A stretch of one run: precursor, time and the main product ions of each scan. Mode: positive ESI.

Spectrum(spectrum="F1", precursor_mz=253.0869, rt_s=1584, Mz=np.array([125.1441, 138.0042, 156.0849, 176.9912, 178.1423, 193.0963, 194.1439, 194.9908, 196.1086, 197.0063, 210.8804, 217.1070, 225.1555, 235.1328, 236.2041]), height=np.array([4, 30, 4, 4, 17, 12, 7, 17, 73, 4, 41, 15, 5, 100, 35]))

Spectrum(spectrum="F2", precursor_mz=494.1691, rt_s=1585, Mz=np.array([104.1065, 128.9521, 184.0717, 405.6761, 406.3983, 442.2607, 477.4738, 489.0981]), height=np.array([13, 8, 100, 5, 7, 5, 9, 5]))

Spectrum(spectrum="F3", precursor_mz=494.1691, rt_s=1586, Mz=np.array([184.0233, 340.3830, 348.2137, 364.1865, 420.2316, 431.3351, 434.4388, 435.4842, 437.0471, 448.6792, 449.4868, 450.1722, 452.2167, 458.3168, 459.1908, 475.7097, 476.3415, 477.5052]), height=np.array([31, 6, 8, 6, 7, 10, 6, 8, 6, 7, 19, 7, 9, 14, 7, 21, 100, 29]))

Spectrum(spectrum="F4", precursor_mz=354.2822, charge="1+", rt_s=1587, Mz=np.array([103.0213, 175.0151, 336.2341, 337.1643]), height=np.array([100, 68, 6, 35]))

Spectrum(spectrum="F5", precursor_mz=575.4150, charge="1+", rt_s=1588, Mz=np.array([387.2997, 499.3785, 515.7314, 517.3369, 557.3997]), height=np.array([100, 23, 6, 85, 7]))

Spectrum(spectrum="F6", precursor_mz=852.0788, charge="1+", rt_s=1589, Mz=np.array([184.0314, 551.6504, 574.4213, 577.6558, 651.9895, 667.5374, 749.3796, 764.2896, 765.5662, 767.5806, 792.6178, 793.5448, 816.5745, 820.2520, 833.6160, 834.8984, 835.5186]), height=np.array([15, 5, 5, 5, 5, 30, 6, 9, 13, 7, 15, 19, 8, 5, 6, 100, 11]))

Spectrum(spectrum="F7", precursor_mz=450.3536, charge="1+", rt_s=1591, Mz=np.array([97.9366, 115.0750, 128.0163, 128.1680, 128.9518, 150.1003, 150.1128, 155.0094, 173.9512, 294.3126, 295.3166, 296.3201, 297.2861]), height=np.array([7, 7, 8, 7, 9, 6, 7, 12, 6, 53, 29, 100, 7]))

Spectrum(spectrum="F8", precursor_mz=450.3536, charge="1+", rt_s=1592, Mz=np.array([195.0507, 258.1127, 294.2910, 323.3853, 341.2892, 386.7983, 391.3521, 405.3137, 407.2831, 415.3355, 421.2191, 432.2851, 433.2908, 434.2021, 441.8159]), height=np.array([5, 4, 5, 7, 14, 6, 6, 51, 11, 5, 5, 38, 100, 8, 5]))

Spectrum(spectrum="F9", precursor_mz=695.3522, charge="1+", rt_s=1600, Mz=np.array([183.9474, 387.2685, 439.2688, 554.5427, 597.4173, 611.2520, 619.0679, 635.3669, 636.3043, 637.5125, 642.9556, 650.4789, 653.6094, 659.5139, 666.7536, 677.2622, 678.1713, 686.9899]), height=np.array([15, 18, 13, 39, 58, 12, 13, 23, 24, 31, 18, 13, 17, 19, 11, 100, 29, 15]))

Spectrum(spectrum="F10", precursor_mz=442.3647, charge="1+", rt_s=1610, Mz=np.array([129.0449, 175.1152, 281.2799, 284.1929, 307.2530, 311.1306, 379.3190, 382.3194, 383.3279, 384.4025, 397.3482, 398.2852, 399.1203, 401.1651, 424.4458, 425.3960, 433.0137, 434.2076]), height=np.array([6, 6, 9, 5, 5, 5, 12, 11, 67, 15, 29, 8, 6, 5, 100, 80, 6, 9]))

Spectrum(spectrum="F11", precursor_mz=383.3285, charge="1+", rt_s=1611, Mz=np.array([103.0905, 157.0404, 175.2014, 177.1815, 211.2137, 247.2215, 253.1445, 271.2423, 273.1927, 291.2699, 293.3148, 309.2530, 323.1836, 325.2266, 327.2699, 347.2254, 365.2559, 366.3429]), height=np.array([9, 5, 6, 5, 4, 27, 5, 7, 10, 39, 7, 12, 10, 4, 5, 4, 100, 5]))

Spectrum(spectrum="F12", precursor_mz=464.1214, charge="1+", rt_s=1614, Mz=np.array([115.8964, 135.0777, 171.1362, 184.0705, 204.0440, 292.2978, 310.3070, 404.2239, 411.3248, 458.4927]), height=np.array([28, 31, 100, 81, 24, 87, 37, 28, 35, 28]))

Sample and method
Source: Mus musculus
Strain: C57BL/6J
Method: LC-MS/MS lipidomics, HSS T3 column, Velos Orbitrap, positive mode
Material: lung
Study: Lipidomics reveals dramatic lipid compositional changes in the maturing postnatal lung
